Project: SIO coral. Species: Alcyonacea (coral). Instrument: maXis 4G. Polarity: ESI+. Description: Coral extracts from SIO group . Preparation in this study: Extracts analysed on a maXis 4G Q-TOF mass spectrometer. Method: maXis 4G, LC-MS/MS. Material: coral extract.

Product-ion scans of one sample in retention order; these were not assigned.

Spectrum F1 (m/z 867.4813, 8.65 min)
218.1173 (17), 219.1234 (5), 514.1151 (4), 522.1206 (5), 525.1719 (7), 540.1272 (5), 553.1642 (9), 554.1636 (5), 571.1736 (45), 572.1732 (14), 849.4703 (100), 850.4738 (47), 851.4761 (17), 852.4760 (5), 867.4774 (5)

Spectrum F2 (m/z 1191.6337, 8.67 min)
232.0976 (16), 233.1610 (8), 234.1122 (100), 235.1122 (14), 236.1163 (6), 274.1487 (8), 543.2150 (8), 805.0107 (8), 850.4744 (5), 912.3597 (7), 1191.6390 (7)

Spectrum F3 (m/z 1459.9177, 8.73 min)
395.2414 (7), 741.4544 (100), 742.4575 (52), 743.4620 (13)

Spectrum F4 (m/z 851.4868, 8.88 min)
171.1171 (5), 173.1352 (5), 218.1194 (5), 527.1910 (7), 541.1976 (5), 542.1491 (9), 554.1653 (8), 555.1766 (4), 556.1797 (6), 571.1740 (16), 572.1783 (10), 573.1912 (58), 574.1917 (19), 575.1940 (5), 576.4011 (5), 849.4683 (18), 849.5410 (5), 851.4885 (100)

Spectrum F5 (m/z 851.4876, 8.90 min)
220.1269 (3), 274.1424 (4), 275.1666 (4), 285.1224 (3), 403.0994 (6), 421.1747 (3), 527.1847 (4), 542.1437 (6), 553.1631 (3), 554.1656 (3), 555.1813 (5), 571.1746 (7), 572.1813 (5), 573.1877 (34), 574.1909 (13), 575.1952 (4), 849.4681 (5), 851.4875 (100)

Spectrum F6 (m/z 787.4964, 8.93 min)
127.0356 (9), 222.2000 (8), 274.1348 (9), 275.1072 (8), 309.2405 (8), 317.2087 (22), 327.2299 (7), 491.2693 (8), 493.2736 (12), 494.2801 (9), 509.2676 (10), 519.2859 (8), 535.2855 (15), 537.2960 (12), 573.1933 (9), 588.4717 (8), 785.4673 (7), 787.4974 (100)

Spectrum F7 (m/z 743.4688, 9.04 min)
121.1034 (6), 133.1001 (6), 159.1241 (5), 169.0975 (6), 204.1007 (11), 335.2215 (5), 335.2636 (5), 371.2644 (7), 398.2661 (4), 469.2697 (7), 491.2593 (13), 492.2659 (12), 493.2723 (8), 547.3023 (6), 583.4333 (7), 601.2208 (7), 741.4547 (38), 743.4680 (100)

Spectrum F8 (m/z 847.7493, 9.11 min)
95.0849 (8), 158.1079 (7), 226.0816 (9), 264.2047 (7), 309.1158 (5), 388.3486 (5), 406.3644 (13), 407.3664 (12), 424.3781 (100), 425.3815 (17), 426.3748 (5), 442.3738 (6), 455.1946 (5), 514.1088 (5), 555.1738 (7), 571.1879 (9), 595.5434 (7), 845.4910 (5)

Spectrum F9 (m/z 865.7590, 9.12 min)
218.1185 (5), 219.1056 (4), 232.1342 (4), 274.1499 (5), 336.2574 (4), 354.3761 (5), 406.3734 (12), 407.3647 (6), 424.3772 (100), 425.3817 (33), 426.3813 (5), 442.3943 (7), 514.1098 (6), 525.1713 (5), 571.1778 (9), 849.4686 (23), 850.4615 (6), 863.4523 (5)

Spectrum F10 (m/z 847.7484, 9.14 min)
109.1014 (6), 171.1365 (8), 204.0994 (6), 274.1494 (6), 378.3701 (5), 382.3550 (6), 406.3664 (15), 407.3707 (10), 424.3777 (100), 425.3817 (30), 426.3819 (7), 433.2096 (6), 442.3876 (5), 492.2138 (6), 573.1914 (6), 574.1918 (6), 807.9866 (5), 845.5320 (4)

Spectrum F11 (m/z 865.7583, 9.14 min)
109.0993 (5), 111.0360 (4), 199.1088 (4), 221.1918 (4), 354.3689 (11), 362.3741 (5), 406.3673 (16), 407.3628 (6), 424.3766 (100), 425.3804 (40), 426.3815 (10), 442.3939 (7), 554.1620 (4), 571.1826 (9), 849.3958 (6), 849.4678 (21), 850.4818 (15), 851.4628 (8)

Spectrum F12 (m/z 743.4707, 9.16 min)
95.0829 (5), 128.1512 (4), 202.1693 (4), 213.1741 (4), 215.1442 (4), 220.0558 (4), 231.1734 (4), 233.1831 (4), 305.2055 (5), 307.2254 (7), 308.2354 (4), 397.2597 (4), 398.2657 (4), 491.2529 (7), 583.4334 (12), 741.4549 (12), 741.5306 (4), 743.4691 (100)

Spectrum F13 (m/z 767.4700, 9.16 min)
109.1034 (8), 121.1006 (7), 204.0972 (6), 216.1736 (7), 217.0617 (8), 233.1928 (10), 274.1391 (12), 308.2335 (8), 335.2593 (15), 421.1685 (6), 490.2457 (10), 491.2554 (21), 492.2613 (12), 517.2767 (15), 519.2945 (10), 585.4487 (9), 589.4865 (7), 767.4716 (100)

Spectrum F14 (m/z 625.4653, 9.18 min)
161.1347 (9), 193.0826 (8), 289.9444 (8), 371.0942 (6), 585.4539 (10), 613.8335 (9), 622.0185 (7), 623.0549 (9), 623.4054 (8), 623.6086 (6), 625.4642 (100)

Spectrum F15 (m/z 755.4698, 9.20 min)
110.1021 (7), 131.0896 (6), 175.1166 (7), 206.1204 (6), 243.0827 (6), 274.1500 (10), 308.2249 (5), 321.2403 (6), 336.2706 (5), 477.2505 (9), 485.1656 (7), 491.2616 (13), 505.2724 (13), 519.2968 (8), 520.2885 (9), 572.4460 (10), 635.5792 (7), 755.4695 (100)

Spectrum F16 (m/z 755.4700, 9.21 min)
109.0265 (8), 135.1194 (8), 167.1120 (8), 173.1341 (8), 203.0481 (11), 220.1327 (8), 293.2078 (12), 307.2344 (5), 477.2407 (20), 491.2598 (14), 492.2567 (13), 505.2789 (12), 519.2900 (16), 748.3334 (8), 755.4703 (100)

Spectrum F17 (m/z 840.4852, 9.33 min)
119.0870 (6), 127.0365 (6), 163.1022 (8), 204.0968 (6), 314.0827 (6), 337.2733 (8), 413.2323 (7), 413.2656 (41), 414.2596 (10), 415.2892 (6), 423.1781 (6), 450.3904 (100), 451.3943 (51), 452.3942 (10), 590.2927 (6), 751.4664 (7), 838.5165 (8), 840.4836 (42)

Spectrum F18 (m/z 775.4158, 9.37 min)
204.1046 (15), 205.1038 (9), 254.1180 (9), 274.1417 (9), 304.1574 (15), 348.1480 (14), 465.1986 (19), 480.1696 (11), 493.1925 (34), 494.1970 (10), 511.2062 (100), 512.2098 (23), 513.2152 (9), 521.1901 (29), 522.1872 (11), 539.2006 (33), 747.4208 (15), 775.4146 (66)

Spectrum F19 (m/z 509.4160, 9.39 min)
256.2672 (11), 283.2620 (6), 420.1696 (10), 509.4160 (100)

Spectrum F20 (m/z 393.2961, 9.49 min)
121.0263 (13), 148.9904 (5), 149.0221 (100), 150.0212 (11), 167.0336 (27), 168.0375 (9), 171.0115 (7), 261.1580 (6), 281.1734 (5), 307.1591 (7), 309.2448 (6), 391.2769 (8), 393.2987 (45)

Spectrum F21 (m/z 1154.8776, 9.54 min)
233.1882 (5), 305.2086 (4), 307.2244 (20), 308.2308 (5), 309.2420 (7), 335.2570 (18), 336.2615 (6), 408.3822 (100), 409.3868 (24), 410.3856 (6), 567.4395 (8), 585.4508 (45), 586.4561 (17)

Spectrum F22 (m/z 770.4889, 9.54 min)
97.0337 (12), 97.0641 (11), 215.1792 (11), 243.0826 (15), 307.2290 (13), 335.2558 (15), 336.2726 (8), 491.2610 (52), 492.2635 (22), 493.2647 (13), 519.2924 (53), 520.2970 (8), 585.4633 (9), 587.4706 (9), 719.8668 (11), 770.4849 (100)

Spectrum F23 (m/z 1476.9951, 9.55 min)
105.0686 (5), 135.1170 (4), 567.3685 (6), 567.4375 (100), 568.4440 (34), 569.4440 (14)

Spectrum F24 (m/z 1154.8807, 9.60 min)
233.1884 (7), 234.1118 (39), 235.1143 (5), 307.2259 (17), 308.2292 (4), 309.2400 (4), 335.2563 (18), 336.2603 (6), 406.3665 (23), 407.3694 (8), 408.3828 (100), 409.3860 (29), 567.4376 (6), 568.4434 (4), 585.4509 (39), 586.4543 (17), 587.4612 (5), 1152.6620 (5)

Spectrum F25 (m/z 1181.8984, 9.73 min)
100.0374 (5), 128.0635 (6), 243.2045 (5), 260.2128 (7), 333.2388 (10), 335.2560 (6), 336.2644 (7), 390.3694 (5), 408.3834 (100), 409.3060 (4), 409.3891 (33), 410.3857 (14), 511.1945 (8), 594.4501 (7), 611.4810 (19), 612.4649 (5), 693.8298 (6), 750.8417 (5)

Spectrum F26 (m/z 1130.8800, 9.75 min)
261.2137 (8), 283.2272 (9), 307.2287 (4), 335.2547 (11), 336.2578 (4), 408.3815 (100), 409.3844 (36), 410.3918 (12), 544.4575 (4), 561.4468 (18), 562.4606 (5), 563.4546 (4)

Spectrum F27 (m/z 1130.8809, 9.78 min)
147.1154 (5), 149.1343 (6), 215.1844 (4), 233.1940 (6), 283.2241 (6), 307.2241 (12), 308.2277 (6), 311.2563 (7), 312.2631 (5), 335.2541 (12), 337.2661 (5), 390.3860 (5), 408.3833 (100), 409.3856 (35), 410.3885 (10), 543.4414 (12), 561.4477 (31), 562.4500 (9)

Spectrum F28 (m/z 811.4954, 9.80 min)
117.0713 (4), 121.0980 (4), 141.0465 (5), 307.2226 (4), 335.2590 (5), 339.1157 (5), 390.3700 (11), 408.3829 (100), 409.3791 (11), 811.4892 (16)

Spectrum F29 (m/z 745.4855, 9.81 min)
135.1171 (8), 147.0792 (7), 215.1803 (6), 237.2189 (8), 239.2332 (7), 307.2258 (24), 311.2616 (13), 312.2640 (15), 335.2526 (8), 467.2550 (9), 491.2644 (41), 492.2681 (16), 493.2696 (7), 495.2904 (16), 544.4478 (9), 562.4452 (8), 586.4561 (7), 745.4849 (100)

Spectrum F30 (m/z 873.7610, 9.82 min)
204.1019 (6), 448.3738 (100), 449.3762 (39), 450.3856 (8), 453.2003 (4), 533.2562 (8), 592.2643 (5), 593.2763 (11), 594.2745 (4), 853.6558 (6), 871.5873 (4)

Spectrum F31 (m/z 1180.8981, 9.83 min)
111.1158 (4), 119.0871 (6), 274.1458 (4), 307.2261 (13), 308.2289 (6), 309.2416 (4), 310.2462 (4), 335.2601 (7), 359.2661 (4), 390.3882 (5), 408.3823 (100), 409.3855 (28), 568.4461 (4), 586.4624 (7), 611.4658 (8), 612.4761 (5)

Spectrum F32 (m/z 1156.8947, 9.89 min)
234.1113 (4), 261.2188 (4), 309.2391 (12), 310.2459 (6), 335.2569 (14), 336.2608 (5), 408.3824 (100), 409.3868 (36), 569.4583 (5), 587.4680 (16), 588.4688 (11)

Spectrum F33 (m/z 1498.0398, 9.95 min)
147.1196 (10), 215.1785 (9), 233.1894 (11), 261.2200 (8), 307.2237 (23), 309.2407 (40), 310.2518 (7), 335.2568 (28), 337.2736 (24), 338.2779 (7), 569.4598 (17), 570.4567 (6), 571.4640 (9), 587.4655 (100), 588.4646 (19), 589.4816 (15), 749.5237 (7), 750.5314 (7)

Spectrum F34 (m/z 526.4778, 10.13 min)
238.2535 (28), 250.2522 (100), 251.2549 (23), 252.2562 (5), 268.2614 (14), 269.2661 (4), 478.4581 (10), 490.4603 (29), 491.4640 (11), 508.4698 (70), 509.4717 (26), 510.4731 (5)

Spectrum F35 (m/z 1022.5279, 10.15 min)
220.0421 (6), 248.0361 (18), 266.0423 (4), 276.0315 (100), 277.0341 (21), 278.0283 (8), 279.0316 (5), 294.0407 (25), 438.0828 (19), 438.1432 (4), 439.0824 (6), 440.0896 (7), 1022.5317 (17)

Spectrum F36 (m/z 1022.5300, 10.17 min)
220.0410 (9), 221.0446 (5), 248.0372 (24), 249.0355 (5), 249.0591 (7), 266.0464 (6), 275.9510 (5), 276.0307 (100), 277.0355 (22), 278.0393 (9), 279.0304 (5), 294.0431 (16), 417.2397 (6), 438.0822 (32), 439.0882 (6), 572.1943 (6), 602.1809 (6), 1022.5231 (25)

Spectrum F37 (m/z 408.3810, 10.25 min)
96.0470 (6), 110.0615 (7), 124.0778 (6), 135.1108 (5), 138.0984 (7), 142.0817 (7), 193.1598 (8), 354.3683 (11), 365.3743 (5), 366.3704 (6), 373.3490 (8), 393.3689 (7), 394.3824 (7), 406.3640 (10), 408.3795 (100)

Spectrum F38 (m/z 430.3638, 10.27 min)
219.1939 (6), 400.1662 (6), 430.3640 (100)

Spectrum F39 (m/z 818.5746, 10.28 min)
287.2340 (9), 335.2560 (29), 336.2583 (5), 337.2716 (5), 361.2734 (7), 408.3826 (100), 409.3840 (30), 410.3894 (7), 639.5029 (8), 816.7531 (4)

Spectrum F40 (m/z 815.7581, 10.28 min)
335.2563 (19), 337.2704 (5), 408.3821 (100), 409.3845 (30), 410.3912 (4), 639.4954 (7)

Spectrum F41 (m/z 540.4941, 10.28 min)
95.0887 (8), 211.2028 (7), 238.2155 (21), 262.2514 (11), 264.2671 (100), 265.2696 (28), 282.2777 (23), 302.2859 (8), 456.4559 (10), 473.4597 (7), 485.4466 (8), 490.4681 (9), 502.4590 (34), 503.4626 (17), 520.4672 (62), 521.4750 (27), 522.4833 (9), 537.4444 (7)

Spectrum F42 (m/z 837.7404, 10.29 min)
137.0684 (7), 155.1048 (6), 227.1992 (29), 291.1984 (5), 408.3797 (7), 423.9619 (8), 426.3870 (5), 427.4043 (10), 430.3643 (100), 431.3650 (29), 432.3785 (18), 737.5091 (7)

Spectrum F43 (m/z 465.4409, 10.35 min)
108.0802 (10), 109.0832 (7), 121.0997 (16), 154.0825 (10), 322.3061 (8), 348.3596 (8), 364.3951 (9), 388.3921 (42), 390.3741 (43), 391.3819 (14), 406.4020 (11), 407.4000 (25), 408.4032 (10), 421.4303 (9), 431.3976 (9), 448.4180 (18), 449.4131 (8), 465.4399 (100)

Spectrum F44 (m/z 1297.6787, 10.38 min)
204.1002 (9), 205.1052 (5), 232.1306 (6), 274.1425 (50), 275.1507 (10), 479.2175 (20), 505.1955 (100), 506.1989 (31), 525.2023 (8), 1297.6936 (11)

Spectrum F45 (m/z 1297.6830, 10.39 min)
204.0992 (15), 216.0987 (6), 218.1133 (7), 233.1348 (6), 274.1421 (46), 275.1486 (14), 276.1535 (7), 302.1002 (5), 423.2023 (5), 477.2020 (11), 479.2182 (22), 480.2198 (13), 505.1967 (100), 506.1991 (33), 507.2073 (8), 525.2048 (9), 569.1917 (16), 1297.6761 (21)

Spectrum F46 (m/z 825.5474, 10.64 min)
109.0982 (7), 127.0389 (7), 203.1204 (9), 246.2634 (8), 274.1431 (11), 337.2724 (17), 338.2812 (9), 361.2789 (7), 437.1973 (7), 519.2821 (7), 521.3015 (35), 522.3134 (25), 545.3043 (36), 546.3092 (9), 547.3300 (10), 642.5085 (6), 746.3943 (8), 825.5483 (100)

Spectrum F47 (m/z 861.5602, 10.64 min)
151.0738 (8), 204.0977 (7), 256.1486 (5), 379.1442 (6), 409.1769 (7), 422.1581 (7), 453.1998 (24), 454.2082 (17), 455.2052 (5), 624.4554 (12), 626.4750 (100), 627.4797 (45), 628.4823 (12), 801.4936 (8), 831.5314 (7), 832.5580 (5), 857.5724 (5), 861.5606 (55)

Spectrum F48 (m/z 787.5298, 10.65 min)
103.0776 (8), 124.9967 (8), 126.1012 (9), 135.1146 (10), 136.1141 (8), 147.1056 (7), 217.1730 (8), 218.1573 (9), 307.2282 (22), 308.2246 (9), 311.2532 (13), 491.2604 (40), 492.2604 (10), 537.3363 (16), 538.3343 (8), 538.3699 (9), 786.0060 (9), 787.5328 (100)

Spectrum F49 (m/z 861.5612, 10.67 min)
204.0984 (10), 218.1141 (13), 369.1377 (7), 379.1387 (8), 398.1531 (7), 432.1736 (6), 453.1982 (17), 454.2015 (10), 464.4160 (7), 624.4614 (7), 626.3584 (6), 626.4765 (100), 627.4794 (56), 628.4808 (26), 831.5478 (13), 832.5403 (12), 859.5450 (6), 861.5615 (68)

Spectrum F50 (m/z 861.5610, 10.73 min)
204.1022 (34), 205.1083 (23), 206.0795 (10), 366.1319 (15), 376.1166 (10), 406.1516 (11), 407.1645 (10), 421.1732 (16), 422.1775 (14), 451.1846 (39), 452.1884 (19), 453.1955 (20), 624.4587 (56), 625.4650 (24), 626.4734 (25), 627.4843 (12), 859.5492 (100), 861.5613 (41)

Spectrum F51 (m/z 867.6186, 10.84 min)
145.0887 (4), 175.1331 (6), 203.1289 (7), 261.1721 (4), 313.2818 (6), 417.2320 (6), 533.2603 (9), 534.2678 (5), 592.2624 (18), 593.1861 (4), 593.2755 (100), 594.2776 (17)

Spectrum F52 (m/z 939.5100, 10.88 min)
529.2108 (18), 530.2114 (39), 539.1900 (49), 540.1937 (53), 541.1945 (23), 546.2128 (17), 557.2026 (70), 558.2037 (35), 559.2076 (27), 574.2078 (92), 575.2055 (50), 601.1931 (51), 602.1937 (26), 617.2131 (21), 643.2037 (50), 661.2140 (32), 662.2101 (20), 939.5115 (100)

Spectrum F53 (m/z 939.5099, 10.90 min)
530.2150 (21), 539.1909 (62), 540.1948 (31), 541.1967 (34), 546.2110 (19), 557.2020 (93), 558.2095 (27), 559.2058 (24), 574.2046 (84), 575.2086 (63), 576.2146 (26), 601.1922 (49), 643.2013 (45), 644.2045 (26), 660.2039 (38), 661.2151 (39), 662.2130 (23), 939.5089 (100)

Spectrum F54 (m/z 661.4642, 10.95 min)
161.0556 (22), 179.0670 (14), 180.0703 (11), 189.0538 (17), 197.0773 (14), 207.0638 (19), 225.0751 (59), 226.0784 (19), 242.0938 (9), 489.3167 (24), 546.3658 (12), 549.2805 (12), 549.3388 (33), 601.4415 (16), 602.4400 (13), 658.5024 (20), 659.5044 (16), 661.4672 (100)

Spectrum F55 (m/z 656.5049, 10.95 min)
133.0649 (15), 161.0609 (23), 179.0707 (45), 189.0534 (15), 197.0817 (15), 207.0658 (13), 225.0746 (100), 226.0777 (26), 243.0840 (22), 264.1212 (12), 282.1268 (11), 355.2110 (38), 356.2085 (16), 394.2531 (13), 467.3351 (50), 468.3346 (18), 546.3756 (23), 579.4617 (22)

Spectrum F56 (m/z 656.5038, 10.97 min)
161.0602 (23), 179.0707 (19), 181.0756 (10), 189.0534 (14), 191.1212 (9), 197.0828 (12), 207.0633 (22), 218.1172 (14), 225.0735 (100), 226.0777 (9), 243.0851 (36), 264.1208 (14), 282.1340 (13), 322.1375 (10), 355.2098 (26), 467.3356 (48), 468.3402 (17), 546.3887 (12)

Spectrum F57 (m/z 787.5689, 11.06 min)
109.0889 (2), 134.1021 (2), 203.0538 (4), 215.1812 (3), 233.1898 (3), 234.1937 (2), 252.2024 (2), 259.0721 (1), 307.2251 (2), 325.2364 (4), 326.2400 (6), 327.2431 (2), 507.2520 (3), 530.4229 (2), 537.3734 (2), 548.4267 (2), 625.5009 (2), 787.5694 (100)

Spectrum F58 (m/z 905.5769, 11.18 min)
536.2398 (7), 553.2147 (7), 567.1957 (10), 567.2580 (42), 568.2652 (11), 591.2401 (7), 595.2558 (10), 596.2423 (6), 625.2695 (6), 626.2720 (49), 627.2138 (15), 627.2811 (85), 627.4413 (7), 628.2854 (56), 629.2191 (14), 629.2930 (10), 903.5684 (13), 905.5755 (100)

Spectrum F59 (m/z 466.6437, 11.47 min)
214.3027 (6), 242.3449 (5), 243.3466 (6), 466.6431 (100)

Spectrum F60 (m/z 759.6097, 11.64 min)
105.0443 (7), 113.0471 (8), 229.0705 (9), 231.0841 (100), 232.0872 (16), 233.0834 (6), 276.1456 (7), 313.2782 (5), 314.2794 (12), 339.2874 (10), 530.5342 (10), 620.7366 (7), 621.2130 (7), 755.5642 (7), 757.4871 (7), 759.6106 (45)

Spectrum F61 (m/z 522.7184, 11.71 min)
98.0847 (6), 334.3856 (11), 390.4639 (14), 391.4734 (10), 392.4845 (6), 522.7186 (100)

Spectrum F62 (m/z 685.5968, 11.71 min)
233.2312 (7), 349.3394 (7), 438.3948 (5), 440.3122 (5), 447.3944 (5), 448.3932 (5), 496.3817 (12), 505.4419 (5), 609.5475 (9), 619.6570 (7), 664.6037 (5), 665.6171 (11), 683.5974 (5), 683.7110 (5), 685.5977 (100)

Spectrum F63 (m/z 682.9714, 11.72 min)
175.1741 (11), 221.1995 (6), 439.3068 (9), 440.3052 (7), 495.3809 (60), 496.3838 (30), 497.3921 (11), 545.4949 (8), 551.4564 (63), 551.5589 (6), 552.4613 (61), 553.4638 (12), 607.5344 (51), 608.5370 (32), 609.5375 (6), 663.6088 (100), 664.6122 (60), 665.6137 (13)

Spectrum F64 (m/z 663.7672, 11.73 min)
251.1633 (5), 327.2292 (14), 383.3182 (19), 384.3267 (12), 407.3636 (5), 439.4099 (51), 440.4149 (10), 441.4135 (9), 442.4167 (5), 495.5002 (100), 496.5064 (29), 551.5816 (13), 552.5914 (13), 553.5981 (5), 607.6710 (25), 608.6864 (20), 609.6619 (10), 663.7679 (74)

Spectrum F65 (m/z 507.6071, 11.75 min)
96.0665 (10), 110.0931 (7), 152.1341 (9), 168.1650 (10), 195.2404 (9), 236.2516 (15), 250.2831 (8), 264.2821 (8), 321.3780 (16), 334.3934 (11), 390.4648 (40), 391.4671 (26), 392.4818 (24), 418.4908 (10), 436.5186 (11), 477.5204 (10), 479.5237 (10), 507.6098 (100)

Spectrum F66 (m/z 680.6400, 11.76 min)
307.1796 (7), 383.2313 (13), 409.3656 (6), 439.3071 (59), 440.3081 (23), 495.3813 (100), 496.3851 (34), 497.3892 (7), 551.4578 (35), 552.4576 (24), 553.4636 (10), 607.5312 (24), 608.5368 (6), 663.6088 (80), 664.5336 (7), 664.6121 (45), 665.6163 (14), 677.5624 (9)

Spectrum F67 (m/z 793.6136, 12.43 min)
194.1160 (7), 198.8980 (8), 450.2983 (11), 516.4004 (5), 631.4886 (7), 792.0615 (7), 793.6157 (100)

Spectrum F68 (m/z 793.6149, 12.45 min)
239.2333 (2), 313.2758 (2), 331.2791 (4), 332.2782 (5), 475.3369 (3), 513.3077 (3), 793.6154 (100)
